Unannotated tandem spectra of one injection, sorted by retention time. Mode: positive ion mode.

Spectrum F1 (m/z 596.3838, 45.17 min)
mass | int
:--- | :---
383.1403 | 98
439.2029 | 999
495.2650 | 609
551.3279 | 125

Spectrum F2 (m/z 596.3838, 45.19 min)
mass | int
:--- | :---
312.1919 | 96
335.0326 | 40
342.2004 | 105
360.1434 | 89
382.2091 | 52
392.9917 | 44
454.9134 | 78
466.4015 | 301
467.4895 | 75
551.3940 | 999
578.4042 | 179

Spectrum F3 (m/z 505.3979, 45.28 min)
mass | int
:--- | :---
172.0511 | 36
235.1051 | 58
255.2533 | 46
264.1577 | 45
308.2159 | 35
334.1217 | 82
335.3616 | 42
347.3696 | 25
429.2880 | 53
445.4153 | 43
460.2398 | 389
469.2556 | 51
487.4548 | 999
488.3539 | 106

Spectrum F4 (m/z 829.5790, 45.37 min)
mass | int
:--- | :---
120.1062 | 33
178.9712 | 445
184.0730 | 999
185.0760 | 98
186.8103 | 31
219.1741 | 531
240.7769 | 32
447.3427 | 31
646.4791 | 55
651.5336 | 172
663.4315 | 33
673.5165 | 349
688.5009 | 67
824.2434 | 28

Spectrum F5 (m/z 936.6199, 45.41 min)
mass | int
:--- | :---
367.3018 | 124
409.4635 | 90
558.3905 | 113
659.4772 | 166
695.6057 | 198
701.3773 | 131
718.1208 | 130
796.5660 | 131
813.6992 | 133
876.5627 | 159
880.7651 | 89
892.6428 | 95
918.6974 | 999
919.8130 | 99

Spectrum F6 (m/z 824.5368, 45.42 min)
mass | int
:--- | :---
184.0676 | 248
205.1557 | 106
552.1545 | 190
624.4570 | 140
625.6177 | 530
643.9307 | 145
652.6713 | 139
709.0447 | 186
726.7775 | 233
792.4358 | 237
799.9445 | 156
806.4929 | 999
807.5115 | 197
815.3562 | 168

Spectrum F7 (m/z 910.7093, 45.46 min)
mass | int
:--- | :---
282.9847 | 68
591.3960 | 27
623.6571 | 79
627.6860 | 79
648.6412 | 169
649.6645 | 76
650.6144 | 357
651.6047 | 30
692.5459 | 42
725.5582 | 999
727.4926 | 155
823.6401 | 34
851.2456 | 159
892.5663 | 36

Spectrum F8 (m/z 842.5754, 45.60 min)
mass | int
:--- | :---
184.1233 | 80
217.9624 | 154
518.5446 | 78
657.3853 | 79
659.4222 | 94
701.6273 | 71
713.6903 | 70
741.6958 | 76
744.5830 | 75
763.5730 | 60
783.5244 | 999
799.2311 | 76
820.3993 | 93
824.7190 | 206

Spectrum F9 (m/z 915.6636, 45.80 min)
mass | int
:--- | :---
469.3199 | 999
590.3276 | 27
702.0361 | 23
730.5065 | 80
759.4375 | 43
829.2534 | 88
856.4060 | 34
857.5011 | 21
879.7324 | 36
897.4659 | 64
898.6986 | 27
915.6544 | 223

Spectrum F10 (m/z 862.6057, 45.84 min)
mass | int
:--- | :---
553.6575 | 71
655.7667 | 62
675.5774 | 142
676.5912 | 137
677.6689 | 999
679.4437 | 236
761.5197 | 144
764.5796 | 172
771.6331 | 106
775.6111 | 277
777.4169 | 139
803.5315 | 381
844.7073 | 248
845.6630 | 54

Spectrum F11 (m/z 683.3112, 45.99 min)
mass | int
:--- | :---
183.0488 | 72
325.3095 | 128
358.9565 | 77
373.1430 | 177
400.8340 | 104
427.4962 | 43
429.0821 | 999
464.2166 | 63
543.5168 | 81
554.5411 | 84
611.5350 | 246
627.2881 | 341
665.7252 | 288
666.4385 | 173

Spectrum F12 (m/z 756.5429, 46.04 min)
mass | int
:--- | :---
183.9816 | 999
185.0355 | 318
186.0802 | 187
371.2701 | 83
538.4409 | 90
571.3047 | 88
575.4731 | 104
659.5948 | 265
697.5494 | 245
698.4659 | 153
699.4694 | 132
730.1094 | 87
739.6189 | 115
747.9973 | 84

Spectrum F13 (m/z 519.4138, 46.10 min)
mass | int
:--- | :---
312.1926 | 47
323.2319 | 39
390.3878 | 49
447.4054 | 44
448.7825 | 48
459.4893 | 40
463.2524 | 71
472.3419 | 40
473.1162 | 64
477.3472 | 145
487.3837 | 104
501.3682 | 999
502.3639 | 160
503.1540 | 74

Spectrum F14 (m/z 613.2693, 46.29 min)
mass | int
:--- | :---
239.1749 | 420
339.9858 | 191
596.1653 | 999

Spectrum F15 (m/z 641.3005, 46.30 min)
mass | int
:--- | :---
273.1496 | 139
283.3324 | 197
321.2831 | 104
327.1678 | 78
341.3687 | 999
342.2160 | 87
381.3464 | 207
393.3492 | 114
401.0410 | 91
410.4180 | 187
520.2167 | 60
581.5977 | 238
585.5319 | 132
623.7224 | 97

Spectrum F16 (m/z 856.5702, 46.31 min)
mass | int
:--- | :---
183.9811 | 999
184.9496 | 231
185.9566 | 78
207.9823 | 123
569.4393 | 34
649.4945 | 184
671.4984 | 945
672.5317 | 21
689.6055 | 43
758.6295 | 119
769.4651 | 517
838.7166 | 24

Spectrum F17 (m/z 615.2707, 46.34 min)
mass | int
:--- | :---
239.2342 | 315
240.2458 | 71
241.2477 | 101
339.9093 | 52
340.9910 | 54
341.9623 | 109
597.3453 | 167
598.2089 | 999

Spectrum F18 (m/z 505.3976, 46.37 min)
mass | int
:--- | :---
185.9354 | 57
221.1200 | 57
304.2426 | 61
385.1371 | 58
422.2355 | 56
431.7727 | 54
432.5089 | 74
442.4162 | 95
445.2379 | 95
459.3897 | 83
460.3614 | 247
473.2943 | 478
487.4522 | 999
505.3934 | 838

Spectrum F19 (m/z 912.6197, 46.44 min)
mass | int
:--- | :---
286.9272 | 116
577.6063 | 114
651.5034 | 86
652.5844 | 259
725.4786 | 134
726.5261 | 109
727.5970 | 999
729.5007 | 300
825.5399 | 186
827.8350 | 98
853.4172 | 754
854.5148 | 161
880.7023 | 65
894.6896 | 107

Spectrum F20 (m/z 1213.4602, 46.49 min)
mass | int
:--- | :---
326.3096 | 638
580.7728 | 839
606.2355 | 461
637.3093 | 470
804.3925 | 369
937.6119 | 657
971.6656 | 626
1019.7354 | 567
1083.7437 | 625
1151.5354 | 643
1159.2073 | 495
1177.4427 | 393
1181.7542 | 999
1195.9932 | 897

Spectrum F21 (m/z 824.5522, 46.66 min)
mass | int
:--- | :---
164.9688 | 43
193.8889 | 25
440.3447 | 47
478.4328 | 48
538.5023 | 36
556.3799 | 74
645.3702 | 64
683.4841 | 180
702.0533 | 40
764.5320 | 55
765.5454 | 276
794.4797 | 119
806.6908 | 124
824.5590 | 999

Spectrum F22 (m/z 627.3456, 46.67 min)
mass | int
:--- | :---
161.0912 | 53
265.2205 | 59
270.1478 | 115
339.3676 | 826
340.3044 | 999
341.3365 | 795
342.3377 | 382
343.4244 | 293
344.1912 | 46
345.3437 | 49
362.3449 | 88
487.3727 | 42
503.5330 | 41
582.8802 | 60

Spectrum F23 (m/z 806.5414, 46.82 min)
mass | int
:--- | :---
183.9950 | 999
185.0674 | 204
186.1226 | 95
370.1704 | 74
546.5601 | 57
564.6388 | 89
588.3730 | 128
621.4683 | 88
665.6169 | 309
708.5742 | 59
726.6106 | 67
763.6097 | 70
788.5803 | 389
806.5479 | 349

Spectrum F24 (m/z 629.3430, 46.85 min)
mass | int
:--- | :---
180.1288 | 614
189.0704 | 625
272.2448 | 391
377.2520 | 441
500.3400 | 867
531.5190 | 400
554.4407 | 494
585.4833 | 644
593.5884 | 547
595.3536 | 365
611.5184 | 884
612.5022 | 999
619.9464 | 533
624.2056 | 347

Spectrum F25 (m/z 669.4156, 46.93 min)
mass | int
:--- | :---
285.3148 | 120
341.2350 | 161
441.3883 | 138
463.3634 | 186
567.2438 | 115
571.4469 | 295
585.1629 | 139
608.0369 | 208
611.4149 | 838
613.3251 | 209
624.3249 | 999
633.5785 | 118
651.4819 | 563
652.5386 | 153

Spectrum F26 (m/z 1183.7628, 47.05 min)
mass | int
:--- | :---
386.4392 | 309
418.3589 | 350
651.3768 | 280
710.6461 | 338
743.6084 | 396
861.4058 | 540
892.9911 | 325
1000.9019 | 288
1042.8807 | 999
1083.5833 | 305
1122.6687 | 438
1124.6980 | 383
1125.9917 | 444
1166.5254 | 687

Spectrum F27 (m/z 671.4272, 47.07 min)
mass | int
:--- | :---
311.3182 | 462
312.3433 | 669
385.3242 | 808
573.3795 | 307
600.3578 | 205
608.5718 | 353
611.2158 | 578
612.4142 | 871
613.5944 | 194
625.5020 | 170
626.5345 | 283
652.5360 | 499
653.5081 | 999
654.5450 | 460

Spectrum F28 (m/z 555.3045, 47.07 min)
mass | int
:--- | :---
387.1140 | 103
443.1768 | 565
499.2389 | 999

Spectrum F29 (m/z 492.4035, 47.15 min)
mass | int
:--- | :---
207.0734 | 237
209.0804 | 181
223.8796 | 319
252.1913 | 83
255.0479 | 241
279.0972 | 322
284.2129 | 483
355.9120 | 89
398.3684 | 585
419.3009 | 99
420.3062 | 606
447.3646 | 791
473.7791 | 444
474.5199 | 999

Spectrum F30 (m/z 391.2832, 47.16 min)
mass | int
:--- | :---
175.2219 | 461
179.1523 | 420
194.9336 | 628
207.1511 | 327
242.1877 | 327
264.9661 | 492
266.1640 | 368
279.1606 | 544
318.2727 | 469
320.3160 | 658
335.1889 | 519
336.3223 | 554
349.3671 | 999
373.4422 | 800

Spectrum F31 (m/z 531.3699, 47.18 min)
mass | int
:--- | :---
126.0913 | 42
135.0915 | 59
164.0261 | 618
170.0963 | 43
182.0366 | 999
206.0730 | 244
220.0886 | 38
247.0994 | 874
248.0834 | 258
264.2682 | 50
265.1099 | 566
311.2942 | 71
448.2975 | 94
531.3706 | 599

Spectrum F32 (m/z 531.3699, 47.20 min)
mass | int
:--- | :---
135.0058 | 23
163.9124 | 152
181.9590 | 179
206.0107 | 54
247.0179 | 999
247.9925 | 202
264.9790 | 389
311.3339 | 26
392.3858 | 40
448.2414 | 476
513.4011 | 21
514.3773 | 33

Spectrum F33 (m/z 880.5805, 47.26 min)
mass | int
:--- | :---
183.9528 | 999
373.1555 | 96
487.2625 | 110
530.2325 | 69
552.2880 | 581
553.2002 | 120
568.4963 | 28
570.3779 | 40
695.5988 | 121
735.5537 | 34
793.5153 | 242
837.5157 | 65
838.6201 | 23
862.7262 | 29

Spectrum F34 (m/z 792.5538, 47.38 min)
mass | int
:--- | :---
184.1648 | 999
243.8602 | 72
385.7690 | 173
446.2944 | 99
469.0463 | 64
488.9968 | 108
498.5318 | 233
509.2521 | 364
522.4828 | 106
524.4886 | 103
612.3398 | 247
651.6877 | 731
694.6874 | 529
774.6029 | 659

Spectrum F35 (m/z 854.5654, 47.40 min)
mass | int
:--- | :---
184.0034 | 238
282.2489 | 42
287.1688 | 20
292.0814 | 33
402.2334 | 38
577.5190 | 42
670.4358 | 82
671.5404 | 173
767.4850 | 220
794.4828 | 87
795.5498 | 999
796.7012 | 44
835.9839 | 37
836.5988 | 27

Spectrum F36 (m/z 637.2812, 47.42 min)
mass | int
:--- | :---
253.1993 | 8
257.0581 | 11
311.1859 | 12
313.1529 | 14
327.2537 | 28
367.2186 | 12
369.1705 | 45
371.0844 | 23
393.0688 | 16
449.1334 | 227
450.0696 | 21
525.2289 | 23
581.3054 | 106
637.2891 | 999

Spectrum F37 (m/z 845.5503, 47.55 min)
mass | int
:--- | :---
409.9379 | 193
494.9171 | 101
503.6951 | 141
505.4048 | 462
510.2783 | 153
521.4938 | 428
549.4459 | 999
563.9697 | 367
588.9447 | 292
661.1349 | 352
673.3923 | 636
684.4531 | 254
693.3774 | 229
747.7056 | 241

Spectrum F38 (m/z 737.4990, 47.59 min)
mass | int
:--- | :---
184.0561 | 424
483.4914 | 163
595.4698 | 279
596.5833 | 999
597.4659 | 141
639.5281 | 192
674.6053 | 154
675.8539 | 134
677.6392 | 210
678.5284 | 522
679.4558 | 144
716.0314 | 150
719.5522 | 429
720.6038 | 124

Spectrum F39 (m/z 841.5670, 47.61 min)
mass | int
:--- | :---
311.2775 | 262
340.0573 | 316
459.4024 | 213
464.3134 | 246
579.2015 | 218
593.7252 | 230
649.5765 | 209
656.5696 | 541
672.6908 | 487
700.5420 | 243
786.4746 | 296
805.8134 | 332
811.2286 | 422
823.7390 | 999

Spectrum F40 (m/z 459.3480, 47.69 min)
mass | int
:--- | :---
169.9912 | 79
205.9801 | 190
254.2525 | 33
256.3093 | 20
320.3032 | 40
376.2531 | 494
442.3288 | 999
443.3392 | 43

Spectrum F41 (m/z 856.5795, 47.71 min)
mass | int
:--- | :---
183.9905 | 999
207.9205 | 139
268.9772 | 87
286.9762 | 828
572.5314 | 71
600.3507 | 91
649.4462 | 86
671.6438 | 620
694.8350 | 88
758.5166 | 205
769.4067 | 539
770.0265 | 124
797.5071 | 130
838.6843 | 147

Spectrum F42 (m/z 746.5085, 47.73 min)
mass | int
:--- | :---
266.2907 | 41
291.2221 | 26
364.1989 | 999
365.1722 | 22
383.1995 | 296
384.2885 | 20
506.4461 | 23
605.4253 | 39
649.6284 | 29
728.6157 | 199
729.5001 | 37

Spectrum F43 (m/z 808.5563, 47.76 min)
mass | int
:--- | :---
120.9661 | 21
124.9995 | 35
167.9795 | 27
184.0732 | 999
185.0768 | 105
186.0772 | 42
207.9979 | 150
294.3132 | 26
482.2644 | 33
601.5139 | 29
623.5052 | 21

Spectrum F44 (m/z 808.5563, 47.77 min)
mass | int
:--- | :---
185.8591 | 587
355.9019 | 620
421.4539 | 526
482.2874 | 999
496.5093 | 536
525.3500 | 313
613.4322 | 936
623.4727 | 967
667.8013 | 427
704.8590 | 317
717.1044 | 345
752.3790 | 313
764.4718 | 646
765.3429 | 307

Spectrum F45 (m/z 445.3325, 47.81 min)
mass | int
:--- | :---
170.0538 | 100
206.0492 | 202
362.2638 | 539
409.4645 | 21
428.3150 | 999
429.2132 | 117

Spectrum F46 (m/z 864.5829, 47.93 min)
mass | int
:--- | :---
183.9917 | 999
258.1028 | 170
341.1890 | 68
554.3772 | 94
566.4937 | 67
607.5363 | 299
681.4877 | 69
713.4735 | 71
763.6405 | 155
784.7080 | 441
805.6550 | 44
806.8813 | 47
832.5927 | 45
846.5431 | 71

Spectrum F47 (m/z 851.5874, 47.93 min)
mass | int
:--- | :---
91.0543 | 24
93.0695 | 24
95.0855 | 46
97.0646 | 22
102.0549 | 999
107.0852 | 20
109.1006 | 22
121.1011 | 47
184.0731 | 292
185.0772 | 42
279.2678 | 98
324.2889 | 29
732.5714 | 37

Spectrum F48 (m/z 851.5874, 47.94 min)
mass | int
:--- | :---
184.0504 | 76
324.3435 | 255
385.2775 | 309
465.5544 | 57
484.2330 | 57
566.3784 | 180
607.4870 | 999
666.5505 | 134
732.6193 | 475
772.6373 | 66
806.5052 | 378
808.6287 | 42
815.0938 | 47
833.6167 | 340

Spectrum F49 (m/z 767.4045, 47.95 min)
mass | int
:--- | :---
267.3234 | 37
341.1310 | 20
342.1272 | 105
368.3348 | 21
448.2948 | 68
625.5510 | 49
626.5269 | 999
638.5572 | 40
731.8101 | 31
749.8440 | 117
751.3879 | 83

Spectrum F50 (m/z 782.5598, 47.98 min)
mass | int
:--- | :---
184.0941 | 999
185.0843 | 407
186.1593 | 104
304.1921 | 151
339.2984 | 191
507.4838 | 83
602.6693 | 135
615.5403 | 130
620.3687 | 86
641.7819 | 641
692.5356 | 92
754.9248 | 66
764.4781 | 61
765.3043 | 171

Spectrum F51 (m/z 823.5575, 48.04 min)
mass | int
:--- | :---
184.1480 | 308
226.7701 | 168
339.1397 | 525
357.2290 | 100
387.4199 | 678
498.8433 | 999
513.4413 | 439
638.5599 | 681
763.5730 | 335
776.8320 | 961
814.2360 | 373

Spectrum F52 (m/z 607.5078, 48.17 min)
mass | int
:--- | :---
213.0726 | 55
227.1767 | 54
267.1653 | 87
277.3429 | 50
279.2033 | 999
309.1347 | 87
459.5157 | 44
515.5830 | 106
533.5406 | 79
535.5065 | 119
549.6364 | 46
551.4146 | 114
589.5874 | 287
590.5183 | 63

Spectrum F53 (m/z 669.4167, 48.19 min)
mass | int
:--- | :---
347.2227 | 242
392.3710 | 298
398.0413 | 294
441.5290 | 410
443.4046 | 360
473.6919 | 377
481.3712 | 198
571.4608 | 273
611.3335 | 841
613.3352 | 215
633.4093 | 435
650.6500 | 614
651.6848 | 391
652.6868 | 999

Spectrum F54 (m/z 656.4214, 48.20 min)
mass | int
:--- | :---
443.1762 | 45
499.2388 | 999
555.3017 | 684
611.3641 | 164

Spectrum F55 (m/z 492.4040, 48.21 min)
mass | int
:--- | :---
151.1625 | 362
253.1498 | 252
303.9435 | 208
349.9400 | 139
351.4279 | 349
355.3052 | 234
384.2990 | 381
474.3275 | 999
475.2733 | 261

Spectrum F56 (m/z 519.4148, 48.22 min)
mass | int
:--- | :---
252.3159 | 466
253.2386 | 182
255.0634 | 138
266.9866 | 238
291.2648 | 114
319.3984 | 386
379.3829 | 126
405.1691 | 273
421.2320 | 112
461.4209 | 113
477.0998 | 261
483.4594 | 134
501.3786 | 999
502.2530 | 535

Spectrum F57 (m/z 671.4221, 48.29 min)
mass | int
:--- | :---
185.0553 | 36
203.1752 | 41
269.2134 | 64
361.2530 | 22
385.2382 | 999
573.4692 | 34
607.4867 | 25
608.6254 | 53
611.4297 | 22
612.4734 | 162
613.4158 | 76
626.6505 | 42
653.5765 | 101
654.5635 | 38

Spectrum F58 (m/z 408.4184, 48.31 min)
mass | int
:--- | :---
144.1627 | 999
149.1418 | 68
240.1849 | 110
247.2489 | 143
248.2102 | 110
268.2480 | 153
282.1870 | 83
296.2966 | 109
310.2609 | 171
338.3654 | 153
352.2263 | 170
373.3978 | 171
390.4268 | 81
391.4545 | 80

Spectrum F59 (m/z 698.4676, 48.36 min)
mass | int
:--- | :---
218.9513 | 55
274.8282 | 56
293.0704 | 64
329.6551 | 53
443.1774 | 251
469.2773 | 118
499.2385 | 999
534.6315 | 57
555.2946 | 126

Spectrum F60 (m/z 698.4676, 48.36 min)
mass | int
:--- | :---
340.0378 | 37
411.3912 | 23
416.3939 | 35
469.3477 | 150
470.3443 | 61
599.9217 | 44
600.5626 | 142
611.3402 | 999
612.4497 | 28
635.6422 | 52
653.4156 | 41
679.5721 | 49
680.5318 | 130
681.4620 | 87

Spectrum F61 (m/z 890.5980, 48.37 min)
mass | int
:--- | :---
154.8527 | 69
184.0732 | 189
251.8556 | 74
324.1187 | 81
395.1313 | 139
410.4833 | 70
413.7596 | 69
499.2099 | 74
571.3411 | 67
575.3384 | 68
594.6647 | 86
691.4041 | 999
708.2708 | 68
821.4946 | 67

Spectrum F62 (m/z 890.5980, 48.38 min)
mass | int
:--- | :---
167.8399 | 145
242.7511 | 184
292.1456 | 411
362.7477 | 204
417.2343 | 443
445.7828 | 267
456.4507 | 157
467.8329 | 189
625.5400 | 159
789.5336 | 728
792.6729 | 256
848.4554 | 958
859.6696 | 157
872.5911 | 999

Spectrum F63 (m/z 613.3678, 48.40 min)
mass | int
:--- | :---
444.1800 | 40
445.1835 | 54
499.2397 | 53
500.2428 | 462
501.2457 | 999
556.3057 | 91
557.3081 | 460
613.3707 | 64

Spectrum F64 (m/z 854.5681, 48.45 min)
mass | int
:--- | :---
184.0558 | 999
305.2498 | 264
470.2639 | 386
476.2976 | 274
570.4425 | 264
588.5436 | 324
713.6022 | 493
732.6072 | 329
753.6965 | 452
757.6627 | 371
811.7897 | 286
812.5483 | 450
817.6138 | 382
836.7123 | 360

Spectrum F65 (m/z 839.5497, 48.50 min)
mass | int
:--- | :---
413.4840 | 28
573.3505 | 53
625.6008 | 25
651.6129 | 98
652.5878 | 398
653.5025 | 190
654.6584 | 999
698.2192 | 42
741.4751 | 226
777.6028 | 21
780.3660 | 32
783.4573 | 37
803.6874 | 23
821.5072 | 51

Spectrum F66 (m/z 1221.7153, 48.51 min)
mass | int
:--- | :---
443.2087 | 40
499.1896 | 301
555.3403 | 393
611.3448 | 999
613.3491 | 24
614.4050 | 29
685.9774 | 21
1203.7725 | 32

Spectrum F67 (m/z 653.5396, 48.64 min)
mass | int
:--- | :---
159.1365 | 99
169.0385 | 116
171.0556 | 99
173.0479 | 91
183.0424 | 98
199.0415 | 105
201.0800 | 94
211.0740 | 99
267.1798 | 95
268.1779 | 125
341.2774 | 654
342.2690 | 999
343.2383 | 380
368.2429 | 159

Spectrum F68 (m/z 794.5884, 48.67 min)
mass | int
:--- | :---
184.0497 | 126
387.2704 | 115
464.4409 | 59
490.3163 | 102
516.4483 | 80
545.0917 | 96
554.2704 | 56
555.4501 | 54
576.4815 | 112
577.5555 | 999
652.6454 | 78
653.5880 | 159
766.8149 | 108
776.6951 | 151

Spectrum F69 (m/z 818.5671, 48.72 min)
mass | int
:--- | :---
184.0877 | 999
331.2418 | 37
380.3231 | 21
528.7891 | 22
605.5455 | 108
614.3168 | 146
633.3828 | 87
635.5768 | 56
651.8927 | 22
718.2506 | 74
720.5969 | 242
721.9050 | 40
738.4713 | 98
800.5847 | 97

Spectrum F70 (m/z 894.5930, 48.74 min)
mass | int
:--- | :---
281.2167 | 103
510.1328 | 57
581.7441 | 41
582.5254 | 78
598.9862 | 67
683.6445 | 115
757.6200 | 999
758.3911 | 38
759.7271 | 99
807.2838 | 205
836.4491 | 803
852.5559 | 87
858.7950 | 86
860.6377 | 72

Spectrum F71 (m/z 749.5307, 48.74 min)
mass | int
:--- | :---
95.0857 | 49
145.1007 | 45
176.9431 | 36
184.0730 | 999
185.0770 | 96
293.2237 | 68
311.2364 | 292
329.2459 | 75
341.3047 | 152
367.2585 | 77
386.2741 | 52
455.2592 | 37
577.5182 | 51
749.5226 | 84

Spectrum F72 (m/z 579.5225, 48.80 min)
mass | int
:--- | :---
239.2041 | 538
240.2462 | 692
241.2755 | 230
249.2682 | 149
265.2989 | 560
266.2491 | 999
267.2945 | 250
297.1791 | 119
321.3329 | 560
322.2613 | 863
467.3847 | 246
504.6554 | 320
505.5592 | 298
524.5620 | 126

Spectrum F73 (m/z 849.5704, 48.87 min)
mass | int
:--- | :---
100.1121 | 111
124.9996 | 28
184.0731 | 999
185.0769 | 132
578.5208 | 28
666.5139 | 33

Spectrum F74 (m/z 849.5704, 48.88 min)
mass | int
:--- | :---
183.9877 | 546
497.3264 | 325
508.3691 | 403
578.6415 | 463
649.5917 | 326
651.7916 | 232
664.6509 | 489
682.7628 | 333
727.4122 | 278
751.5748 | 999
775.7689 | 343
790.5330 | 385
821.9786 | 458
830.8490 | 438

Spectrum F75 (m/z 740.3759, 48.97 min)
mass | int
:--- | :---
184.0619 | 22
366.3482 | 22
597.5441 | 156
598.5081 | 730
599.5240 | 999
721.7771 | 27
723.2828 | 419

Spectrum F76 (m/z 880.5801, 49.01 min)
mass | int
:--- | :---
183.9732 | 999
258.1868 | 36
496.3739 | 26
503.5224 | 36
615.3624 | 30
623.6361 | 74
652.3896 | 36
695.5405 | 42
793.4877 | 151
802.5697 | 35
819.7532 | 29
821.4174 | 61
824.4419 | 47
862.3781 | 103

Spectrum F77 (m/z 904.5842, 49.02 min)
mass | int
:--- | :---
627.7823 | 212
638.4808 | 137
640.4634 | 211
651.7374 | 999
665.5408 | 182
695.5710 | 180
720.6158 | 150
721.7133 | 210
725.7751 | 193
844.5970 | 271
845.5952 | 239
846.5835 | 822
886.6688 | 763
887.6227 | 146

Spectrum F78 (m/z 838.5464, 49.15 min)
mass | int
:--- | :---
651.5901 | 115
652.6481 | 174
653.5737 | 999
654.2191 | 32
697.5527 | 187
740.6138 | 30

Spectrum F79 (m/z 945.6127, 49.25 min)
mass | int
:--- | :---
566.6205 | 28
584.3872 | 35
651.6119 | 30
657.4171 | 30
661.5602 | 41
690.5142 | 27
716.4108 | 33
759.3337 | 142
760.4684 | 999
778.5195 | 95
857.7732 | 81
858.4659 | 124
926.9998 | 62
927.7823 | 56

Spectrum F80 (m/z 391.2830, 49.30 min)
mass | int
:--- | :---
123.0904 | 117
127.0733 | 117
148.8687 | 201
221.0680 | 61
233.0208 | 190
261.2551 | 235
278.8375 | 451
366.8690 | 156
373.4222 | 999

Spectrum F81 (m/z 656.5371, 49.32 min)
mass | int
:--- | :---
211.1232 | 131
231.2920 | 123
242.2882 | 133
313.3340 | 115
341.4070 | 189
343.3970 | 164
451.3769 | 120
556.6337 | 228
582.8026 | 131
593.6665 | 105
609.0485 | 160
611.4688 | 999
638.5755 | 405
639.4618 | 466

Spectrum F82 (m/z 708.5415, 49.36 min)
mass | int
:--- | :---
184.0733 | 999
185.0770 | 243
186.0777 | 106
708.5449 | 30

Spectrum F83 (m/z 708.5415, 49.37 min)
mass | int
:--- | :---
183.9995 | 999
184.9846 | 340
185.9813 | 134

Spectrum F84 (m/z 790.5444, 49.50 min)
mass | int
:--- | :---
184.1242 | 127
244.2663 | 107
313.2831 | 91
370.1313 | 134
451.7497 | 93
524.2764 | 444
610.7497 | 197
649.5308 | 999
650.5547 | 86
653.7111 | 335
692.6038 | 731
747.6685 | 198
772.8679 | 122
773.7268 | 139

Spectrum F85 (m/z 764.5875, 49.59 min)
mass | int
:--- | :---
184.0741 | 473
352.3586 | 38
370.3099 | 108
371.0056 | 66
389.4000 | 34
420.3386 | 262
494.3599 | 38
579.5155 | 455
623.5298 | 999
662.6685 | 34
666.5436 | 242
706.6689 | 185
708.3206 | 50
746.5977 | 433

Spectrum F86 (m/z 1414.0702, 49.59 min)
mass | int
:--- | :---
706.6002 | 832
707.5302 | 999
708.5221 | 268
720.5892 | 120
721.5634 | 151
722.5847 | 37
889.5938 | 46
890.6360 | 68
1353.9821 | 38
1355.1185 | 23

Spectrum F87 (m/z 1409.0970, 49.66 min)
mass | int
:--- | :---
685.6797 | 28
703.5637 | 605
706.5125 | 685
717.6520 | 39
720.6189 | 79
886.6023 | 28
889.5844 | 999
890.5127 | 25

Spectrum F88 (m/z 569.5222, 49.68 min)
mass | int
:--- | :---
123.1156 | 181
267.0695 | 44
303.0441 | 74
385.3802 | 133
453.1907 | 102
503.3802 | 235
514.2794 | 66
551.6476 | 999
552.3367 | 123
561.1937 | 31

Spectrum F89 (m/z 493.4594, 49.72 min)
mass | int
:--- | :---
209.1550 | 70
213.1872 | 78
251.1927 | 154
269.3065 | 60
279.3115 | 72
295.2255 | 165
305.1270 | 65
325.3345 | 107
329.2910 | 136
403.4339 | 561
417.4351 | 89
421.4673 | 999
439.2228 | 195
465.7583 | 142

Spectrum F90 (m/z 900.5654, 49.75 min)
mass | int
:--- | :---
286.8600 | 106
321.2697 | 318
475.3883 | 433
558.9752 | 151
658.5498 | 327
713.4116 | 176
715.5071 | 999
813.6890 | 293
840.8152 | 241
854.5743 | 229
855.5168 | 378
881.6506 | 751
882.7375 | 363
883.7686 | 505

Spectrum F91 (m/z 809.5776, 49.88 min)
mass | int
:--- | :---
124.9998 | 46
184.0733 | 999
185.0770 | 299
186.0777 | 213
187.0810 | 23

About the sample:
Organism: Mus musculus
MS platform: LTQ Orbitrap Velos
Sample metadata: treatment: West Nile virus E218A mutant; material: brain cortex; extract: MPLEx chloroform/methanol, lipid phase; time: 6 days; method: LC-MS/MS lipidomics, positive mode, C18 150 mm; strain: C57BL/6J
Title: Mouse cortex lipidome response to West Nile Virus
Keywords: omics, lipidomics, WNV
Accession: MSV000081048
